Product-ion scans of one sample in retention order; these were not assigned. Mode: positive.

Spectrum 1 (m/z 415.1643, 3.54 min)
Product m/z, norm. int.
415.163, 7
281.090, 7
264.083, 12
263.080, 100
246.072, 9
245.070, 91
228.063, 4
227.059, 27
209.049, 7
189.043, 4

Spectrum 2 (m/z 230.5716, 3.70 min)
Product m/z, norm. int.
216.026, 8
215.022, 91
198.016, 5
197.012, 62
181.037, 5
180.004, 4
179.001, 35
163.029, 8
160.991, 15
150.063, 7
149.060, 47
106.037, 9
105.034, 100
95.049, 13
77.039, 8

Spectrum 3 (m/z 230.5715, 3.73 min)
Product m/z, norm. int.
216.025, 8
215.023, 88
198.015, 4
197.012, 58
181.038, 4
179.002, 36
163.028, 7
160.991, 12
150.063, 7
149.059, 53
119.002, 4
106.037, 11
105.034, 100
95.049, 12
77.039, 9

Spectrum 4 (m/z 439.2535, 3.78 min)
Product m/z, norm. int.
437.247, 16
301.097, 5
283.025, 4
247.088, 3
234.078, 4
233.078, 100
231.098, 14
181.051, 6
177.112, 8
133.085, 21
105.034, 4
102.068, 3
89.060, 17
73.030, 5

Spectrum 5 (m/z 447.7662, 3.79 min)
Product m/z, norm. int.
445.231, 32
425.227, 23
303.108, 22
301.093, 54
289.104, 22
285.062, 17
277.098, 30
275.088, 17
266.149, 17
262.127, 18
251.078, 29
247.085, 28
235.082, 27
234.083, 51
233.078, 100
196.083, 17
181.050, 25
177.112, 31
151.039, 32
149.060, 33
144.078, 23
133.085, 83
131.073, 27
124.082, 17
121.030, 39
105.031, 24
102.068, 21
89.059, 88

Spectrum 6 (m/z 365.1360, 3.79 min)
Product m/z, norm. int.
365.138, 100
363.176, 10
349.198, 87
347.173, 8
331.184, 8
321.173, 9
318.209, 11
301.095, 25
285.059, 10
267.049, 17
251.126, 51
249.145, 11
247.081, 8
215.022, 15
211.063, 11
207.093, 10
195.102, 9
179.002, 11
153.094, 14
152.042, 9
151.038, 8
149.058, 14
147.079, 10
137.057, 13
123.081, 9
107.086, 13
105.032, 16

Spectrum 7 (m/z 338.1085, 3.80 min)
Product m/z, norm. int.
338.108, 67
336.182, 18
322.220, 37
321.217, 100
319.196, 19
319.104, 20
301.096, 26
299.059, 18
285.069, 17
271.060, 39
267.055, 24
247.089, 21
225.159, 24
215.021, 41
207.146, 41
204.137, 17
195.101, 25
176.074, 22
163.075, 18
159.116, 17
153.094, 16
132.078, 16
125.095, 16
125.059, 16
123.082, 20
120.079, 23
106.064, 18
105.034, 53

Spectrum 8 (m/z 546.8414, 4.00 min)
Product m/z, norm. int.
339.110, 3
338.108, 20
337.105, 100
233.079, 16
177.112, 6
144.076, 4
133.086, 15
89.060, 10

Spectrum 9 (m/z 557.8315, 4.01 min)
Product m/z, norm. int.
556.194, 12
555.351, 10
555.190, 12
389.090, 16
369.144, 10
351.204, 12
347.179, 9
337.103, 18
278.097, 10
277.138, 10
277.095, 71
261.099, 11
259.086, 33
241.073, 12
233.080, 11
221.137, 11
181.047, 11
177.112, 38
166.089, 26
155.100, 10
151.038, 13
149.059, 28
144.078, 26
133.087, 100
103.038, 9
102.067, 13
89.060, 52
80.054, 12

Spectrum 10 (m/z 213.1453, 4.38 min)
Product m/z, norm. int.
150.063, 7
149.060, 42
106.037, 7
105.070, 4
105.034, 100
95.048, 11
77.039, 4

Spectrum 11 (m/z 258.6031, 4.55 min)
Product m/z, norm. int.
233.034, 4
216.025, 6
215.023, 57
211.028, 3
198.016, 3
197.012, 37
179.001, 21
164.080, 4
163.076, 33
160.991, 10
106.037, 9
105.034, 100
95.049, 4
77.039, 4

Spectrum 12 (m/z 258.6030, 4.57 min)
Product m/z, norm. int.
216.026, 5
215.022, 42
198.014, 4
197.011, 29
179.001, 15
164.078, 8
163.075, 32
160.990, 7
106.037, 10
105.034, 100
95.048, 5

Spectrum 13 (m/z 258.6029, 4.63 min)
Product m/z, norm. int.
233.032, 6
216.026, 10
215.022, 100
207.053, 4
198.016, 7
197.012, 69
191.059, 7
180.006, 3
179.001, 38
164.078, 5
163.075, 40
160.991, 17
149.012, 3
131.002, 5
112.991, 4
106.037, 9
105.033, 99
95.050, 7

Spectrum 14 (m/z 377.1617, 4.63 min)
Product m/z, norm. int.
319.049, 4
314.098, 3
313.095, 27
296.087, 7
295.085, 53
277.075, 11
259.105, 4
258.101, 100
255.053, 4
233.033, 6
216.026, 6
215.022, 76
209.067, 11
206.088, 12
197.083, 22
197.012, 44
191.059, 10
189.043, 3
179.002, 24
173.048, 4
163.076, 4
160.991, 10
154.075, 3
145.069, 8
105.033, 25

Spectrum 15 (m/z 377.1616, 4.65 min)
Product m/z, norm. int.
319.051, 5
314.096, 7
313.095, 27
296.087, 7
295.084, 56
277.075, 11
259.105, 7
258.101, 100
255.055, 5
237.043, 3
233.031, 7
216.025, 6
215.022, 84
209.067, 11
207.055, 6
206.088, 14
197.083, 23
197.012, 42
191.059, 13
179.001, 27
173.047, 3
163.075, 5
160.990, 10
157.053, 5
149.059, 5
145.070, 10
105.033, 30

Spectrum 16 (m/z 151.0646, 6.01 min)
Product m/z, norm. int.
149.060, 18
106.038, 16
105.035, 100
96.053, 4
95.049, 32
78.043, 3
77.039, 25

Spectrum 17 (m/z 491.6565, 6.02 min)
Product m/z, norm. int.
476.110, 8
475.107, 28
389.090, 9
371.080, 12
335.099, 12
334.096, 100
285.064, 8
267.054, 6
215.022, 10
197.012, 6
179.001, 3
150.063, 6
149.060, 59
105.034, 38

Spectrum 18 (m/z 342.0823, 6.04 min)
Product m/z, norm. int.
283.026, 20
265.010, 5
239.000, 18
230.995, 5
220.990, 4
212.985, 18
195.010, 11
176.998, 4
168.995, 9
163.075, 15
150.983, 17
150.064, 5
149.059, 58
106.037, 6
105.034, 100
95.049, 7
77.040, 4

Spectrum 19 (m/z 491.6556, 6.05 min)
Product m/z, norm. int.
476.110, 8
475.107, 28
389.091, 9
371.080, 13
335.100, 13
334.096, 100
285.064, 9
273.078, 3
267.054, 6
215.023, 11
197.012, 7
179.001, 4
150.063, 7
149.060, 60
106.037, 3
105.034, 39

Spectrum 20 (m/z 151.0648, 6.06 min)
Product m/z, norm. int.
149.060, 17
106.038, 15
105.035, 100
96.053, 4
95.049, 32
77.039, 23

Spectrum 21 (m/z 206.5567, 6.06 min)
Product m/z, norm. int.
198.016, 6
197.011, 55
196.984, 5
179.001, 45
168.996, 8
160.991, 15
150.983, 10
117.000, 6
106.035, 7
105.035, 100
95.050, 18
77.041, 15

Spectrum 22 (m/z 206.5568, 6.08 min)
Product m/z, norm. int.
198.013, 5
197.012, 64
179.002, 43
165.994, 5
160.989, 9
150.985, 11
116.999, 6
106.037, 10
105.034, 100
95.050, 32
77.041, 22

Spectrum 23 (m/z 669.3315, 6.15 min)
Product m/z, norm. int.
669.336, 25
667.306, 12
479.200, 6
465.244, 5
391.236, 37
389.223, 17
375.226, 5
374.233, 23
373.225, 100
372.214, 8
371.210, 59
369.196, 9
359.217, 7
355.215, 16
354.203, 6
353.195, 22
353.080, 13
352.216, 5
351.214, 7
338.237, 6
338.108, 17
337.106, 40
311.121, 5
285.064, 5
261.098, 12
247.082, 15
227.125, 5
149.060, 9

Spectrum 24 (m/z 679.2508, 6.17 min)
Product m/z, norm. int.
677.442, 4
367.143, 3
366.139, 22
365.136, 100
338.108, 9
337.103, 53

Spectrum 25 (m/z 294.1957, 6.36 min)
Product m/z, norm. int.
276.154, 11
275.152, 100
257.214, 4
257.143, 24
239.130, 7
224.058, 6
223.049, 41
185.034, 4
167.023, 55
165.125, 4
151.110, 5
150.017, 3
149.012, 92
131.001, 79
121.034, 15
116.985, 6
113.030, 4
112.991, 7
112.028, 63
109.100, 4
109.065, 4
102.025, 6
99.020, 11
98.978, 8
95.086, 7
93.070, 4
93.020, 21
81.033, 4

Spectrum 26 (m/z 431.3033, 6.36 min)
Product m/z, norm. int.
423.174, 4
405.161, 5
350.193, 5
349.189, 30
332.180, 5
331.178, 28
313.166, 3
295.195, 3
294.697, 10
294.196, 30
293.164, 10
276.154, 4
275.153, 31
257.142, 8
224.052, 4
223.048, 65
203.112, 70
183.173, 10
167.022, 17
149.013, 32
133.066, 3
131.001, 20
121.033, 22
112.028, 100
109.101, 6
105.033, 3
95.086, 6
85.103, 4

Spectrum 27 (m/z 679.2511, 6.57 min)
Product m/z, norm. int.
366.139, 15
365.136, 69
338.107, 21
337.104, 100

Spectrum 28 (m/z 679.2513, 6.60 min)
Product m/z, norm. int.
366.139, 14
365.136, 61
338.107, 20
337.104, 100

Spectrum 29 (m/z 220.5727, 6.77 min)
Product m/z, norm. int.
217.024, 3
216.028, 6
215.023, 100
197.013, 61
179.000, 33
168.996, 8
163.074, 5
160.989, 19
150.983, 14
117.001, 4
106.038, 7
105.035, 79
95.049, 14
77.039, 10

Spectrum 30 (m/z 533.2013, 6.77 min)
Product m/z, norm. int.
522.152, 8
521.148, 26
505.143, 5
504.140, 22
503.138, 70
400.115, 12
399.111, 44
381.101, 12
363.131, 7
362.128, 69
359.078, 4
313.097, 4
302.109, 3
301.109, 24
240.092, 5
215.022, 16
197.012, 7
179.000, 3
164.079, 12
163.075, 100
149.059, 10
106.037, 8
105.034, 87

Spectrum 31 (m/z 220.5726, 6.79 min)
Product m/z, norm. int.
216.027, 7
215.022, 100
202.014, 5
197.013, 78
179.001, 38
168.994, 9
160.989, 18
150.984, 19
106.037, 11
105.035, 76
95.086, 5
95.049, 22
77.039, 12
56.968, 5

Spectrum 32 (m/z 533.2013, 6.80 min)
Product m/z, norm. int.
522.154, 9
521.149, 30
505.145, 5
504.141, 27
503.138, 88
400.115, 13
399.111, 53
381.101, 12
363.131, 10
362.128, 87
319.048, 9
302.110, 3
301.109, 34
295.086, 3
261.078, 6
249.096, 5
215.023, 12
209.066, 3
197.011, 7
179.001, 4
164.078, 14
163.075, 100
149.060, 12
106.037, 6
105.033, 84

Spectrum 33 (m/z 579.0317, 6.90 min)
Product m/z, norm. int.
539.291, 11
495.268, 28
451.238, 43
407.212, 34
363.184, 17
291.238, 31
248.214, 11
247.210, 53
221.143, 20
188.107, 16
177.116, 44
166.094, 22
165.093, 15
149.098, 11
147.083, 20
144.079, 42
133.088, 100
124.084, 23
121.067, 46
102.070, 23
89.062, 66
85.103, 13
80.057, 11

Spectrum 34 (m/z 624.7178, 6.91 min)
Product m/z, norm. int.
624.713, 17
623.043, 21
622.706, 5
622.041, 100
558.027, 3
540.016, 10
478.000, 4
133.089, 6
89.062, 4

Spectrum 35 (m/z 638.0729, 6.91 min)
Product m/z, norm. int.
636.384, 32
539.291, 13
495.264, 21
452.240, 12
451.239, 33
407.211, 26
363.186, 18
356.225, 12
355.222, 32
338.214, 14
337.212, 74
337.111, 15
291.236, 34
247.210, 58
221.142, 21
210.122, 12
188.106, 16
177.115, 42
166.094, 35
165.094, 24
149.100, 14
147.084, 15
144.079, 28
133.089, 100
124.084, 14
121.067, 36
102.070, 14
89.061, 52

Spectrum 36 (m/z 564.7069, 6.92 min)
Product m/z, norm. int.
562.511, 21
562.420, 44
561.507, 29
561.418, 95
539.301, 12
495.274, 30
452.251, 12
451.247, 34
407.220, 40
363.194, 14
291.242, 26
247.214, 60
177.119, 52
166.098, 21
165.097, 19
147.085, 25
144.083, 30
133.091, 100
124.086, 15
121.069, 61
102.072, 15
89.064, 69
87.048, 15
85.105, 12

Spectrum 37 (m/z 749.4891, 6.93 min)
Product m/z, norm. int.
749.479, 100
747.479, 3
746.975, 7
746.468, 6
495.274, 3
451.247, 4
407.220, 3
292.246, 2
291.243, 8
248.218, 2
247.214, 9
221.147, 2
210.124, 2
188.111, 3
177.119, 9
175.103, 2
166.097, 5
165.097, 3
155.105, 2
147.086, 3
146.099, 2
144.082, 5
133.091, 18
124.086, 3
121.069, 4
102.071, 2
89.063, 8
87.047, 1

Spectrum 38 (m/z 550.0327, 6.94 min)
Product m/z, norm. int.
495.275, 19
451.249, 35
407.219, 34
363.190, 14
337.116, 14
291.244, 20
277.104, 11
251.087, 11
248.218, 12
247.215, 42
221.149, 14
177.119, 44
166.098, 13
165.097, 25
149.103, 10
147.085, 25
146.098, 11
144.083, 23
135.087, 12
133.091, 100
124.085, 20
121.069, 63
102.073, 19
89.063, 76
85.105, 11
73.032, 10

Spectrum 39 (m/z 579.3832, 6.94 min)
Product m/z, norm. int.
569.337, 13
495.274, 24
451.250, 31
408.224, 12
407.220, 30
355.230, 13
338.222, 10
337.218, 27
291.242, 29
251.089, 12
248.217, 11
247.215, 55
221.146, 13
177.119, 53
166.096, 11
165.095, 13
149.101, 12
147.086, 15
144.082, 26
135.087, 12
133.091, 100
124.086, 23
121.069, 62
102.071, 15
89.064, 70
87.047, 11
85.105, 15
80.059, 11

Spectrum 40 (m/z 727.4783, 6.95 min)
Product m/z, norm. int.
727.469, 100
725.973, 1
725.468, 4
724.965, 6
724.459, 7
495.278, 2
451.250, 3
407.222, 2
292.248, 1
291.245, 6
248.220, 2
247.217, 9
221.148, 2
188.111, 2
177.120, 6
166.098, 3
165.098, 3
155.107, 1
147.086, 3
146.101, 2
144.083, 4
133.092, 13
124.086, 2
121.070, 4
102.073, 2
89.064, 9
87.049, 2
85.106, 1

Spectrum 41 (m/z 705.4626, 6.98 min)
Product m/z, norm. int.
705.458, 100
703.953, 1
703.452, 4
702.951, 6
702.448, 7
495.280, 2
451.253, 3
407.223, 3
365.153, 2
291.245, 5
248.219, 1
247.218, 7
221.149, 1
210.128, 1
188.112, 2
177.120, 5
166.099, 3
165.099, 2
149.103, 1
147.088, 2
146.101, 1
144.084, 3
133.092, 11
131.076, 1
124.087, 1
121.071, 3
102.073, 1
89.064, 6

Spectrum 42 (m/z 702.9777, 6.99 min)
Product m/z, norm. int.
495.280, 17
451.253, 20
407.223, 16
365.153, 12
363.195, 7
292.249, 10
291.246, 40
248.222, 10
247.217, 53
221.148, 15
210.128, 9
191.116, 7
188.112, 12
177.121, 47
166.098, 24
165.098, 14
155.107, 8
149.104, 12
147.087, 15
146.101, 9
144.084, 27
133.092, 100
124.086, 13
121.071, 26
102.073, 11
89.064, 48
87.049, 12
85.106, 8

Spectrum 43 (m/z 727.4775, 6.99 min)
Product m/z, norm. int.
727.472, 100
725.973, 1
725.473, 3
724.969, 7
724.462, 7
495.282, 2
451.251, 3
407.224, 2
363.195, 1
292.248, 1
291.246, 5
248.220, 1
247.217, 7
221.149, 2
210.128, 1
188.113, 2
177.121, 6
175.105, 1
166.098, 4
165.098, 2
149.103, 1
147.087, 1
144.084, 4
133.092, 12
124.087, 2
121.070, 3
89.064, 6
85.106, 1

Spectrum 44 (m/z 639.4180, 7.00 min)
Product m/z, norm. int.
639.414, 100
637.908, 1
637.409, 4
636.906, 6
636.404, 11
495.280, 2
451.250, 2
407.222, 2
363.191, 1
292.250, 1
291.245, 3
248.220, 1
247.216, 6
221.149, 1
188.113, 1
177.120, 4
166.099, 2
165.099, 2
149.102, 1
147.087, 1
144.084, 3
133.092, 9
124.087, 2
121.071, 4
102.072, 1
89.064, 6
87.048, 1
85.105, 1

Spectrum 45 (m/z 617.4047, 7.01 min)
Product m/z, norm. int.
617.399, 100
615.895, 1
615.392, 3
614.893, 8
614.390, 12
558.045, 1
540.029, 3
495.279, 2
478.012, 1
451.251, 3
407.221, 2
291.245, 3
248.218, 1
247.216, 6
188.111, 1
177.120, 4
166.098, 2
165.098, 2
149.103, 1
147.087, 2
144.084, 3
133.092, 8
124.086, 1
121.070, 4
102.073, 1
89.064, 5
87.049, 1
85.107, 1

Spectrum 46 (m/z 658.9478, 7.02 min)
Product m/z, norm. int.
495.280, 15
451.250, 29
407.223, 26
365.155, 16
363.194, 12
292.246, 9
291.245, 56
273.233, 9
248.219, 12
247.217, 64
221.148, 14
188.112, 15
177.120, 57
166.098, 26
165.097, 21
149.103, 13
147.087, 17
146.101, 8
144.084, 35
135.087, 10
133.092, 100
124.086, 14
121.070, 36
102.073, 11
89.064, 59
87.048, 11
85.105, 11
80.060, 8

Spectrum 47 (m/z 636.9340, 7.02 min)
Product m/z, norm. int.
633.451, 10
495.279, 21
451.252, 36
407.222, 18
363.198, 11
338.121, 18
337.120, 23
291.245, 53
248.220, 17
247.216, 77
221.149, 17
210.128, 10
188.110, 13
177.120, 54
166.098, 31
165.100, 24
155.106, 9
149.103, 19
147.087, 22
144.085, 45
134.095, 10
133.092, 100
124.087, 13
121.070, 40
102.073, 16
89.064, 70
87.049, 10
85.106, 10

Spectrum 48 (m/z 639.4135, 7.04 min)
Product m/z, norm. int.
639.410, 100
637.907, 1
637.405, 3
636.903, 6
636.401, 9
495.275, 1
451.248, 3
407.220, 3
363.195, 1
291.245, 3
247.216, 5
221.151, 1
188.110, 1
177.119, 4
166.098, 2
165.097, 2
149.101, 2
147.086, 2
144.084, 3
134.095, 1
133.091, 8
131.076, 1
124.085, 1
121.070, 3
102.071, 1
89.064, 5
87.049, 1
85.106, 1

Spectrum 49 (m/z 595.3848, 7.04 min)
Product m/z, norm. int.
595.382, 100
593.877, 1
593.376, 4
592.876, 8
592.372, 10
495.277, 2
451.249, 3
407.220, 2
363.196, 1
291.243, 3
248.220, 1
247.216, 5
221.147, 1
188.110, 1
177.119, 4
166.097, 2
165.097, 2
149.101, 1
147.086, 2
144.083, 2
133.091, 8
124.085, 2
121.069, 5
102.072, 1
89.064, 5
87.048, 1
85.105, 1
80.059, 1

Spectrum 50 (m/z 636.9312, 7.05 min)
Product m/z, norm. int.
634.444, 13
633.446, 22
495.277, 24
451.248, 30
407.220, 31
338.122, 38
337.118, 87
291.243, 52
248.220, 11
247.216, 67
221.147, 24
188.112, 14
177.120, 53
166.096, 26
165.098, 33
149.102, 23
147.087, 24
146.100, 12
144.083, 39
135.087, 9
133.091, 100
124.086, 18
121.070, 47
102.072, 11
89.064, 72
87.047, 13
80.059, 10
71.090, 10

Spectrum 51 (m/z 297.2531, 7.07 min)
Product m/z, norm. int.
279.244, 5
251.246, 15
215.029, 7
184.148, 10
183.144, 100
170.169, 7
170.131, 5
169.164, 30
169.129, 48
155.149, 20
153.133, 7
151.155, 7
141.133, 10
136.124, 6
135.122, 15
123.123, 5
121.105, 18
113.063, 9
109.106, 23
107.087, 8
99.048, 5
97.105, 9
95.089, 48
93.073, 8
91.057, 10
81.074, 25
79.058, 6
67.058, 6

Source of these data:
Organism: Homo sapiens
Instrument: maXis
Preparation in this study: Samples extracted with ethanol; C18 reversed-phase UPLC on a Bruker maXis Impact QTOF, positive polarity LC-MS/MS.
Study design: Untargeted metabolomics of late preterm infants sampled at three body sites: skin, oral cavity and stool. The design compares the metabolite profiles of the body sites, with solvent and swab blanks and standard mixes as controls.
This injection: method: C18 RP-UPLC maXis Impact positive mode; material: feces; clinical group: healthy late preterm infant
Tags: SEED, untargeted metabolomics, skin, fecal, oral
